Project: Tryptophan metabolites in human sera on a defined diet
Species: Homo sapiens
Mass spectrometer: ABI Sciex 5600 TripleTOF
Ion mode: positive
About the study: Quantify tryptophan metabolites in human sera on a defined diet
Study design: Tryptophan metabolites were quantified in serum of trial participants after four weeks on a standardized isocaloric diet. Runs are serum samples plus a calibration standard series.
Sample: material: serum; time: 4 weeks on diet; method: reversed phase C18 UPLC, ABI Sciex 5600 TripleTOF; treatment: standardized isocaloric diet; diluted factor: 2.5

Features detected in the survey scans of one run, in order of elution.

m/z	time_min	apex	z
340.391	16.75	3.7e2	1
214.203	16.75	3.7e2	-
357.292	16.75	3.0e2	2
239.175	16.75	1.6e2	-
54.036	16.75	1.3e2	-
371.145	16.75	1.2e2	-
407.803	16.75	1.0e2	-
341.345	16.75	8.7e1	-
403.824	16.75	8.2e1	-
465.410	16.79	5.7e2	-
407.398	16.79	4.8e2	-
473.411	16.79	2.1e2	-
344.305	16.79	1.4e2	-
422.419	16.79	1.2e2	-
52.021	16.83	3.7e2	-
57.056	16.83	5.3e1	-
334.310	16.87	7.4e2	-
340.396	16.87	3.1e2	-
403.403	16.87	2.7e2	-
259.219	16.87	1.9e2	-
340.257	16.87	1.9e2	-
372.363	16.87	1.7e2	-
420.368	16.87	1.4e2	-
395.307	16.87	1.3e2	-
433.382	16.87	1.3e2	-
373.232	16.87	1.0e2	-
198.170	16.91	6.4e2	-
335.164	16.91	4.9e2	-
165.143	16.91	3.7e2	-
135.129	16.91	2.4e2	-
301.177	16.91	2.3e2	-
297.201	16.91	1.2e2	-
264.271	16.91	1.1e2	-
55.045	16.94	4.3e2	-
207.196	16.94	4.0e2	1
153.142	16.94	2.2e2	-
189.184	16.94	2.1e2	-
225.209	16.94	1.9e2	-
417.422	16.94	1.9e2	-
326.201	16.94	1.5e2	-
251.226	16.94	1.4e2	-
290.235	16.94	9.5e1	-
51.013	16.94	6.6e1	-
481.312	16.98	2.1e2	-
492.430	16.98	1.8e2	-
469.441	16.98	1.6e2	-
493.445	16.98	1.3e2	-
389.386	16.98	9.7e1	-
326.417	16.98	7.5e1	-
393.298	16.98	7.4e1	-
332.153	17.02	1.3e2	-
379.360	17.02	1.2e2	-
398.337	17.02	8.5e1	-
401.383	17.06	2.3e2	-
433.419	17.06	2.2e2	-
373.315	17.06	1.3e2	-
461.376	17.06	1.1e2	-
405.880	17.06	1.0e2	-
419.299	17.06	9.7e1	-
383.366	17.06	8.7e1	-
213.132	17.06	7.4e1	-
227.224	17.06	7.1e1	-
167.050	17.10	7.2e2	-
429.372	17.10	2.9e2	-
186.168	17.10	1.7e2	-
223.193	17.10	1.6e2	-
358.174	17.10	1.2e2	-
90.514	17.10	9.9e1	-
215.147	17.10	8.2e1	-
103.964	17.10	8.2e1	-
402.825	17.10	8.1e1	-
97.961	17.10	6.3e1	-
109.092	17.10	4.2e1	-
354.254	17.14	6.3e2	1
351.291	17.14	4.0e2	-
412.006	17.14	2.4e2	-
367.343	17.14	2.3e2	-
445.421	17.14	1.9e2	-
363.344	17.14	1.2e2	-
334.151	17.14	9.9e1	-
407.322	17.14	9.0e1	-
469.380	17.14	8.9e1	-
331.248	17.14	7.2e1	-
253.244	17.14	7.2e1	-
309.313	17.17	3.6e2	-
291.301	17.17	3.3e2	-
390.095	17.17	1.2e2	-
337.206	17.21	6.1e2	1
319.231	17.21	4.6e2	-
299.173	17.21	4.0e2	-
313.312	17.21	3.8e2	-
391.825	17.21	3.4e2	-
390.819	17.21	3.2e2	-
341.130	17.21	3.2e2	-
315.209	17.21	2.5e2	-
384.817	17.21	2.4e2	-
349.324	17.21	2.3e2	-
359.337	17.21	2.0e2	-
220.135	17.21	1.4e2	-
279.125	17.21	1.4e2	-
